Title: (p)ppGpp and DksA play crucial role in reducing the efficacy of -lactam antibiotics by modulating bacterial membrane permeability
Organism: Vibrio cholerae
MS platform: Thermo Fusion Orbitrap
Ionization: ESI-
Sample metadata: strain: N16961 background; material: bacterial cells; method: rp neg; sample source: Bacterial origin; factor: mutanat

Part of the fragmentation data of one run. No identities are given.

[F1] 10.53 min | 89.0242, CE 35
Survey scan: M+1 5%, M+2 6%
mz|RelativeIntensity
89.024|100

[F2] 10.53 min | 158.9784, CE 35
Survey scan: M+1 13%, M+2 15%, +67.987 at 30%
mz|RelativeIntensity
102.988|100
130.983|69
68.995|20
70.999|8
112.985|8
86.993|8
102.127|7

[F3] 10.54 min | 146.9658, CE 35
mz|RelativeIntensity
61.988|100

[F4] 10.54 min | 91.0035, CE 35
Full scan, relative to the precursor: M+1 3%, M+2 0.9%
mz|RelativeIntensity
80.664|100
56.428|91
57.165|87
53.105|85

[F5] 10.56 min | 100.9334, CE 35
mz|RelativeIntensity
93.329|100
77.188|87
89.042|86
58.892|84
75.429|82
78.772|82
62.018|79
60.800|78
53.251|74

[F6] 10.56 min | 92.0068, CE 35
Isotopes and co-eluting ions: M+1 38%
mz|RelativeIntensity
81.666|100
66.813|92
75.307|91
71.605|90
61.037|79
50.149|72

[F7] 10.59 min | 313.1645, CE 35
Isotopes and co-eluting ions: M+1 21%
mz|RelativeIntensity
313.166|100
185.008|51
184.015|13
183.012|12
185.016|9
186.016|6
199.024|6
171.999|2
119.050|2
198.031|2

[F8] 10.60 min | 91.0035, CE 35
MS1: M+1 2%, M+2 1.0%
mz|RelativeIntensity
62.015|100
83.238|91
57.167|90
52.858|85
65.078|81

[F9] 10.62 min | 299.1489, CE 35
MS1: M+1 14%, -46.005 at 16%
mz|RelativeIntensity
299.149|100
185.008|59
184.015|14
186.015|11
185.017|11
183.012|9
187.942|5
217.916|3
161.968|3
70.910|3

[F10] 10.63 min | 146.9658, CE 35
mz|RelativeIntensity
61.988|100

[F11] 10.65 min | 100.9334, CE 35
mz|RelativeIntensity
58.549|100
57.671|88
98.926|88
94.427|81
84.788|80
59.119|76
83.387|73

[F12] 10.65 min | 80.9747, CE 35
mz|RelativeIntensity
62.798|100
66.852|92
65.825|88
64.573|86
74.788|86
69.371|84
55.903|84
62.850|79

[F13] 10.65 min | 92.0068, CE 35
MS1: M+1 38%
mz|RelativeIntensity
73.014|100
52.891|85
50.477|80
63.137|74
55.112|72

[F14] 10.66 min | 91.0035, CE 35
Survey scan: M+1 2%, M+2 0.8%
mz|RelativeIntensity
66.682|100
85.004|75
59.051|74
56.653|70
75.999|69
58.749|68

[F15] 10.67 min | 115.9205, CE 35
mz|RelativeIntensity
99.925|100
115.920|71
50.075|5
64.033|5

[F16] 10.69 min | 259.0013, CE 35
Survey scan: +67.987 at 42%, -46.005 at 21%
mz|RelativeIntensity
154.992|100
174.999|58
102.948|39
146.938|32
149.993|17
150.011|14
68.995|12
62.015|11
150.003|11
76.020|10

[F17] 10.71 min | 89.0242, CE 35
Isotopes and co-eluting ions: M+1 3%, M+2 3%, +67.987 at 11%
mz|RelativeIntensity
89.024|100
59.893|15
51.241|14
87.337|13
52.497|13
66.993|12

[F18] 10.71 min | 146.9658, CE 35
mz|RelativeIntensity
61.988|100
83.561|3
68.995|3
82.561|2
52.425|2
97.707|2
112.700|2
75.690|2

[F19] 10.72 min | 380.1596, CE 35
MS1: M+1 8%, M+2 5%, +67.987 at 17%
mz|RelativeIntensity
312.172|100
311.168|28
183.012|13
184.015|7
313.161|6

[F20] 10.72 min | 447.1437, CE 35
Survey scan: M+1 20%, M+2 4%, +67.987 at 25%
mz|RelativeIntensity
311.168|100
312.172|7
183.012|5
379.156|5

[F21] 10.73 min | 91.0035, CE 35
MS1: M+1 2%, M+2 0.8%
mz|RelativeIntensity
50.318|100
59.578|93
60.070|90

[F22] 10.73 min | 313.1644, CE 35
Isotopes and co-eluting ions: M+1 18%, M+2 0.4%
mz|RelativeIntensity
313.165|100
185.008|58
184.015|14
183.012|11
185.017|9
186.016|3
172.000|2
119.050|1

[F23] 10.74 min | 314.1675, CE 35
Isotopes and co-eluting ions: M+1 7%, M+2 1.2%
mz|RelativeIntensity
314.167|100
185.008|35
186.011|22
185.017|6
184.015|4
183.012|2
187.019|2
172.000|1
120.053|1

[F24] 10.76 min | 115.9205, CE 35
mz|RelativeIntensity
99.926|100
115.920|72
106.428|5
67.208|4
81.497|4
107.298|4
61.213|4
84.935|4

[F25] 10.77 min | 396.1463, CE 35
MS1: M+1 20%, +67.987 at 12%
mz|RelativeIntensity
311.168|100
183.012|10
312.172|8
61.988|8
396.146|5
184.020|4

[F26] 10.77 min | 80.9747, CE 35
mz|RelativeIntensity
67.386|100
54.981|85
57.444|83
52.582|75

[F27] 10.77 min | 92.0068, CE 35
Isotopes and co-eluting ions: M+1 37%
mz|RelativeIntensity
83.178|100
62.659|87
84.803|83
57.474|78
75.318|77
68.653|75
65.906|70

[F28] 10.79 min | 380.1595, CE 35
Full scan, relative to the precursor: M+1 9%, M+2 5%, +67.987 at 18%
mz|RelativeIntensity
312.172|100
311.168|28
183.012|9
313.165|6
184.014|4
185.023|4

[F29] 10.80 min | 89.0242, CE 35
mz|RelativeIntensity
89.024|100
63.904|13
54.964|12
51.006|12

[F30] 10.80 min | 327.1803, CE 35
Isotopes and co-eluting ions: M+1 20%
mz|RelativeIntensity
327.181|100
185.008|43
242.986|17
184.015|16
183.012|12
185.016|8
199.007|6
199.023|4
72.032|3
92.995|3

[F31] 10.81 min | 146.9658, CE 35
mz|RelativeIntensity
61.988|100
59.801|3
65.452|3
102.932|2
70.412|2
135.275|2
58.191|2
71.943|2

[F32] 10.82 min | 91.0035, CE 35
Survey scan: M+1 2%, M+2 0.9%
mz|RelativeIntensity
50.689|100

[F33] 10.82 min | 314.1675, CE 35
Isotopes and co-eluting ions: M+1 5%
mz|RelativeIntensity
314.166|100
185.008|26
186.010|19
185.016|5
187.019|5
184.015|2
183.012|1
112.985|1
199.022|1
68.939|1

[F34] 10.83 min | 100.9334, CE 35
mz|RelativeIntensity
69.252|100
76.447|99
50.797|98
85.818|96
56.428|86
55.494|83
85.749|83

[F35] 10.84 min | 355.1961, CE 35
mz|RelativeIntensity
355.194|100
98.956|55
96.960|38
231.004|38
210.998|29
190.992|26
150.003|16
266.986|15
204.990|14
228.990|14

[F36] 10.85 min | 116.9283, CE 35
mz|RelativeIntensity
99.925|100
116.928|72
100.925|10
73.029|9
75.106|3

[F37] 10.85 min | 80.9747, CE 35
mz|RelativeIntensity
54.389|100
50.739|82
57.206|79
63.948|74
63.294|70
57.989|67

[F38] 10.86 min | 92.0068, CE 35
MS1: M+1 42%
mz|RelativeIntensity
67.664|100
58.359|95
87.469|95
51.041|90
50.269|88
56.525|85
77.413|85
64.912|82

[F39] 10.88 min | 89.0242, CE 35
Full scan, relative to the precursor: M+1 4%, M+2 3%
mz|RelativeIntensity
89.024|100
57.480|15
54.354|14
60.950|14
72.827|13
71.403|13
82.244|12

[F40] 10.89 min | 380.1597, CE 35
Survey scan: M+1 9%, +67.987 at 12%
mz|RelativeIntensity
312.172|100
311.169|23
183.012|9
313.164|7
184.015|4
335.696|4
293.959|4
373.795|4
76.108|4
89.977|4

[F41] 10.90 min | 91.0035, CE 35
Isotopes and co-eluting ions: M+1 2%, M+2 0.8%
mz|RelativeIntensity
70.026|100
74.756|87
51.575|80
55.412|77

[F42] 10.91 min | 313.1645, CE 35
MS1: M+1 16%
mz|RelativeIntensity
313.166|100
185.008|51
186.016|13
184.015|12
183.012|9
185.016|7
172.000|1
119.050|1

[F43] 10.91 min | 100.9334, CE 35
mz|RelativeIntensity
81.798|100
88.253|91
54.683|90
67.748|88
72.151|87
87.134|86
87.174|80

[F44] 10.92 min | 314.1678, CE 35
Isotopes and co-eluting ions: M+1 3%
mz|RelativeIntensity
314.166|100
186.010|23
185.008|21
185.016|8
184.015|6
112.985|6
187.018|5
312.363|5
210.999|5
105.883|5

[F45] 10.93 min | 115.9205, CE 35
mz|RelativeIntensity
99.925|100
115.920|81
96.988|6
53.080|5
62.061|5

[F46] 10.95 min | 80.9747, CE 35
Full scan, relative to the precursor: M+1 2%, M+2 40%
mz|RelativeIntensity
53.529|100
56.797|98
50.974|83

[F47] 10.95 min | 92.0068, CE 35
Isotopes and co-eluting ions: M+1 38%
mz|RelativeIntensity
51.301|100
51.620|89
70.729|87
82.593|86
89.552|82

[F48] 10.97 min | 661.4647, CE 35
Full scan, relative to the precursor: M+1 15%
mz|RelativeIntensity
227.201|100
253.217|89
228.205|57
254.220|56
661.464|43
140.011|8
78.959|5
196.038|4
199.170|4
255.233|3

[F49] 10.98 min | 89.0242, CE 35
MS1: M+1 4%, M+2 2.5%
mz|RelativeIntensity
89.024|100
50.942|13
54.380|10

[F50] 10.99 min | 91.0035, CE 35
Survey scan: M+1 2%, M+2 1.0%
mz|RelativeIntensity
67.999|100
74.700|96
69.627|89
71.119|87

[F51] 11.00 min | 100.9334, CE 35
mz|RelativeIntensity
95.764|100
90.184|96
52.827|90

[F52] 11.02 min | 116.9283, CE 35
mz|RelativeIntensity
99.925|100
116.928|80
100.925|10
73.029|7
54.074|3
51.937|3
94.026|3
57.952|3

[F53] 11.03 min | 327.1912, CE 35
mz|RelativeIntensity
185.008|100
184.015|27
183.012|19
185.017|17
172.000|4
186.017|4
242.986|3
199.023|3
81.953|2
119.050|2

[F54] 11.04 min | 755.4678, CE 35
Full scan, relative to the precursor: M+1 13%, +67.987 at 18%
mz|RelativeIntensity
253.217|100
254.220|62
687.480|38
140.011|4
325.184|3
227.202|3
196.038|3
686.476|3
78.959|2

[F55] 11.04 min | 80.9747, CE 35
mz|RelativeIntensity
74.516|100
72.386|98
64.077|93
65.338|92
65.623|85
66.722|81

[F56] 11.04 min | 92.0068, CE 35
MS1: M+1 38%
mz|RelativeIntensity
81.646|100
65.687|95
81.228|88
85.548|83
90.408|81
86.868|80
86.710|80
51.161|79
57.262|77
55.462|75

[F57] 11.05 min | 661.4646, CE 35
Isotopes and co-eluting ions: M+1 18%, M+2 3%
mz|RelativeIntensity
253.217|100
227.201|81
254.220|68
228.205|43
661.464|35
140.011|6
78.959|4
196.038|4
425.252|2
424.247|2

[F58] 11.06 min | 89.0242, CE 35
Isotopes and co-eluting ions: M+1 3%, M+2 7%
mz|RelativeIntensity
89.024|100
50.730|15
85.765|14
62.394|14
53.977|12
68.021|11

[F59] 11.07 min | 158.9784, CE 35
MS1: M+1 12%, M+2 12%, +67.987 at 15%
mz|RelativeIntensity
102.988|100
130.983|52
68.995|32
75.005|9
86.993|8
53.070|8
63.962|8

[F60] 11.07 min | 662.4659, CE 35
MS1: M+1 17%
mz|RelativeIntensity
227.201|100
254.221|75
253.217|68
228.205|48
662.468|45
255.223|21
229.207|15
255.234|14
140.011|7
78.959|5

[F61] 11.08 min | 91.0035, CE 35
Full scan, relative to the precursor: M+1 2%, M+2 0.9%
mz|RelativeIntensity
70.347|100
62.259|95
89.213|95
58.322|91
57.317|85

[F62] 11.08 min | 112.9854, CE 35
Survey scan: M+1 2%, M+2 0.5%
mz|RelativeIntensity
68.995|100

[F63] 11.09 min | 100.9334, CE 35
mz|RelativeIntensity
72.743|100
91.574|98
83.801|91
63.357|90
85.064|87
61.988|83
59.156|83
98.724|79

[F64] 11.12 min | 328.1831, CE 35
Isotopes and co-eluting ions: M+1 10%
mz|RelativeIntensity
328.182|100
185.008|34
186.011|19
185.017|7
184.015|4
68.995|2
61.988|1
183.012|1
187.019|1
167.101|1

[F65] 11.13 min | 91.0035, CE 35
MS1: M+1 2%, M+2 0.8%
mz|RelativeIntensity
62.597|100
80.833|91
51.538|89
87.257|87
82.109|85
79.238|82
87.189|82

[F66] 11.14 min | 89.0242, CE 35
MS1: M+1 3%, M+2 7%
mz|RelativeIntensity
89.024|100
77.003|16
50.961|15
76.091|13

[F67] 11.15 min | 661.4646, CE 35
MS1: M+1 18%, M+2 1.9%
mz|RelativeIntensity
253.217|100
254.220|67
227.201|61
661.464|34
228.205|32
140.011|5
78.959|4
196.038|4
425.250|3
424.247|2

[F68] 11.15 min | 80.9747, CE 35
mz|RelativeIntensity
71.944|100
69.756|93

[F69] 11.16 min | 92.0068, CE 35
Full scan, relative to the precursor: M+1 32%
mz|RelativeIntensity
80.365|100
52.822|98
57.852|96
79.294|96
81.835|95

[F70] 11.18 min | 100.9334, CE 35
mz|RelativeIntensity
69.984|100
55.625|99
62.602|95
52.050|93
54.716|93
62.105|91
80.527|90
86.465|85
73.780|84
77.440|82

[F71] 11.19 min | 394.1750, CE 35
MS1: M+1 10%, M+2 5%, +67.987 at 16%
mz|RelativeIntensity
326.187|100
325.184|30
183.012|10
327.177|9
61.988|3
184.015|3

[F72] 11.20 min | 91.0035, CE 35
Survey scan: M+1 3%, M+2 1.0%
mz|RelativeIntensity
51.007|100
81.955|87
75.538|81

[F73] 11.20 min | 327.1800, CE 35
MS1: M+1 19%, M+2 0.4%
mz|RelativeIntensity
327.181|100
185.008|38
184.015|12
186.016|11
183.012|10
185.016|6
186.025|2
199.023|1
242.986|1
119.050|1

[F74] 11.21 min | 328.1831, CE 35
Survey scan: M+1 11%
mz|RelativeIntensity
328.182|100
185.008|22
186.010|13
187.018|5
185.016|5
184.014|2
187.027|2
68.995|2
112.985|1
186.205|1

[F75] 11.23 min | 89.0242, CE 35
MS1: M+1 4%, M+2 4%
mz|RelativeIntensity
89.024|100
65.336|15
71.395|15
81.581|14
51.980|14
59.248|14
65.319|14
74.699|14
58.593|13
53.347|12

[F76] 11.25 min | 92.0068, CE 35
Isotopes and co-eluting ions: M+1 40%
mz|RelativeIntensity
62.673|100
56.967|95
51.455|93
56.562|89
51.659|82
64.894|79
51.819|78
53.616|76
56.348|75
68.067|72

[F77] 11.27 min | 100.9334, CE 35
mz|RelativeIntensity
52.769|100
75.523|95
91.362|86
65.507|86
68.525|85
86.360|83
63.293|81
98.734|81
61.880|80

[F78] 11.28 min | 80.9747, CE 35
mz|RelativeIntensity
54.022|100
62.445|99
52.482|86
61.471|83
70.271|78

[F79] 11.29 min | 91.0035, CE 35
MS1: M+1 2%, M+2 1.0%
mz|RelativeIntensity
56.367|100
71.047|91
63.797|87
65.715|83
60.942|80
53.710|79
59.197|78
59.384|78
52.350|78

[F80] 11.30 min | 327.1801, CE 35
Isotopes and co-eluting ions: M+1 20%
mz|RelativeIntensity
327.182|100
185.008|41
184.015|13
183.012|10
186.016|10
185.017|6
242.985|6
186.024|2
199.023|1
150.851|1

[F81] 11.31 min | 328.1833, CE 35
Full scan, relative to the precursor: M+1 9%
mz|RelativeIntensity
328.182|100
185.008|26
186.011|12
185.016|6
93.948|4
112.985|4
260.097|4
183.011|4
54.955|4
81.935|4

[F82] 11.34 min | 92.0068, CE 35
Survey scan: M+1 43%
mz|RelativeIntensity
70.275|100
58.515|92
84.138|89

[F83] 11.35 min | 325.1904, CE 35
mz|RelativeIntensity
183.012|100
184.020|20
197.027|2
170.004|2

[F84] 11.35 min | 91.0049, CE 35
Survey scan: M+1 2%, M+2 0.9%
mz|RelativeIntensity
59.082|100
84.450|92
52.823|84
69.194|82
70.179|79
71.583|76

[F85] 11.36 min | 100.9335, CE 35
mz|RelativeIntensity
97.928|100
99.007|98
85.941|90
87.052|85

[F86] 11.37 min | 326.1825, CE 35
mz|RelativeIntensity
326.187|100
183.012|29
184.014|13
185.023|3
185.008|2
242.986|2
197.027|1
170.004|1
79.957|1
186.015|1

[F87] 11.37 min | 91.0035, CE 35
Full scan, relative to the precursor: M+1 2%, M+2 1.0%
mz|RelativeIntensity
83.322|100
56.788|96
54.495|93
66.988|91
86.460|88
58.031|87
54.419|86
62.298|85

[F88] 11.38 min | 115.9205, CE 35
mz|RelativeIntensity
99.925|100
115.920|73
83.930|4
97.931|4
57.077|4
98.949|3
83.063|3

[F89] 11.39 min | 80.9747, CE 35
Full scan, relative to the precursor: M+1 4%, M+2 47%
mz|RelativeIntensity
59.286|100
79.348|95
55.286|94
72.969|93
59.639|93
64.063|92
60.750|91
63.505|88
66.240|87
57.024|86

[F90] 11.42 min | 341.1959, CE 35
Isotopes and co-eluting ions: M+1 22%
mz|RelativeIntensity
341.198|100
185.008|52
183.012|16
184.015|15
185.017|11
216.989|9
236.995|7
199.024|3
186.016|3
119.050|2

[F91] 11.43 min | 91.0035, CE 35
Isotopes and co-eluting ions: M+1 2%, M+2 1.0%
mz|RelativeIntensity
67.468|100
80.176|85
60.129|83
55.902|80
71.739|78
56.894|77

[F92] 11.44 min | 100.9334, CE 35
mz|RelativeIntensity
81.339|100
72.129|89
60.953|88
50.621|83
89.271|82
53.062|82
66.458|78
60.400|75
51.489|73
59.113|72

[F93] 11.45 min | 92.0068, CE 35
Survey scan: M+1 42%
mz|RelativeIntensity
83.972|100
78.557|86
70.933|85
53.488|83
64.349|81
79.519|78
67.224|76

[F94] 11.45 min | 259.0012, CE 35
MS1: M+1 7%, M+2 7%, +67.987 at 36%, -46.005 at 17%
mz|RelativeIntensity
154.992|100
174.998|75
56.058|11
161.907|11
95.066|11
130.117|10
130.123|10
112.015|10

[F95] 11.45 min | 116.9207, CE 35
mz|RelativeIntensity
99.925|100
100.925|7
73.029|5
58.997|3
106.983|2
64.082|2

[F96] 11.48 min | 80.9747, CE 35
mz|RelativeIntensity
71.931|100
71.990|94
59.341|92
65.318|89
56.365|88

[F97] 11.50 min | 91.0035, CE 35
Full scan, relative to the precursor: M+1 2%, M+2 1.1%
mz|RelativeIntensity
64.140|100
73.249|98
53.923|80

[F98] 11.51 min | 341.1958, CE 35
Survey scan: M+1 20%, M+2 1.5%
mz|RelativeIntensity
341.197|100
185.008|46
184.015|14
183.012|13
185.016|7
216.989|4
236.995|3
172.000|1
186.015|1

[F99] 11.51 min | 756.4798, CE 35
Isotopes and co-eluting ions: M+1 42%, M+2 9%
mz|RelativeIntensity
253.217|100
688.492|41
255.233|37
254.220|3
78.959|3
140.011|3
689.496|2
452.278|2

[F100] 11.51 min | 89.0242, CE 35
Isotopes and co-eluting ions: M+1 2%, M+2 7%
mz|RelativeIntensity
89.024|100
68.635|20
65.605|17
65.223|16
56.496|15
56.352|15
68.665|15

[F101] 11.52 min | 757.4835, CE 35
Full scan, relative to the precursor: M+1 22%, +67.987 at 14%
mz|RelativeIntensity
253.217|100
254.221|60
689.495|54
255.233|33
256.236|22
688.491|11
140.011|5
757.484|3
196.038|3
78.959|3

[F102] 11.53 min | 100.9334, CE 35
mz|RelativeIntensity
59.632|100
55.951|91
66.471|85
50.667|82
76.060|80
67.650|79
66.248|77
57.185|77
64.422|69

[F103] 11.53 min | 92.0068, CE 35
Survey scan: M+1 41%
mz|RelativeIntensity
55.170|100
65.934|97
59.968|93

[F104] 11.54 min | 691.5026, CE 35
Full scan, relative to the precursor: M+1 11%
mz|RelativeIntensity
253.217|100
254.220|98
255.233|68
256.237|54
691.510|53
255.222|33
225.186|32
227.201|26
257.239|17
78.959|9

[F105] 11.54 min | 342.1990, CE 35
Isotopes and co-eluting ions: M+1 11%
mz|RelativeIntensity
342.198|100
185.007|33
186.011|19
185.016|8
184.015|7
179.821|4
105.906|3
106.934|3
87.960|3
220.833|3

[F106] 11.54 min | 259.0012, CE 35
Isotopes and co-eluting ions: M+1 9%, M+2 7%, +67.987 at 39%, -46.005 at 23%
mz|RelativeIntensity
154.992|100
174.999|68
163.150|15
102.948|15
203.892|13
54.905|13
96.875|13
194.064|13

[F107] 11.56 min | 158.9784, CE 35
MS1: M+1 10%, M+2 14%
mz|RelativeIntensity
102.988|100
130.983|68
68.995|17
86.993|9
109.861|5
106.943|5
93.920|4

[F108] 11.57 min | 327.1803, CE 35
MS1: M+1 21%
mz|RelativeIntensity
327.181|100
185.008|41
242.986|33
183.012|11
184.014|10
186.015|9
185.017|8
266.986|8
216.989|4
154.992|4

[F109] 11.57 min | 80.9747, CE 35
mz|RelativeIntensity
64.263|100
68.682|94

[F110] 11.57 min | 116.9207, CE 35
mz|RelativeIntensity
99.925|100
73.029|6
100.925|5
113.038|2

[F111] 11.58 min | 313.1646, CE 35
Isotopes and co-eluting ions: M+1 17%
mz|RelativeIntensity
313.165|100
185.008|57
184.015|16
183.012|11
186.015|11
185.016|8
304.991|6
149.980|5
150.022|5
146.158|5

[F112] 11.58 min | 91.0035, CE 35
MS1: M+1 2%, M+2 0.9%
mz|RelativeIntensity
73.213|100
85.213|97
60.889|90
80.462|88
57.586|84

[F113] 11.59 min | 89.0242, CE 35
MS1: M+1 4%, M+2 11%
mz|RelativeIntensity
89.024|100
59.013|19
80.573|17
52.850|15
55.214|15
53.749|15

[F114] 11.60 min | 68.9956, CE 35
mz|RelativeIntensity
55.097|100
57.455|98
52.382|97

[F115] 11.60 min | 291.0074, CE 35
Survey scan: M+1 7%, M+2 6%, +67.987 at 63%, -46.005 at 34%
mz|RelativeIntensity
186.999|100
166.992|74
116.995|44
207.005|43
150.001|18
92.995|17
187.007|16
149.987|15
182.988|15
76.093|14

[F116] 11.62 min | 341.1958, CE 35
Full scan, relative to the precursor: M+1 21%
mz|RelativeIntensity
341.198|100
185.008|39
184.015|10
183.012|10
186.016|9
216.989|7
185.017|7
236.995|4
186.025|2
257.003|1

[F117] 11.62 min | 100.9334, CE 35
mz|RelativeIntensity
53.873|100
65.567|91
77.391|91
71.199|87
84.131|83

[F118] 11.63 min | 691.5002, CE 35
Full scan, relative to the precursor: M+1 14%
mz|RelativeIntensity
253.217|100
254.220|100
255.233|55
691.505|48
256.237|45
225.186|43
255.222|31
227.201|23
257.239|21
152.995|12
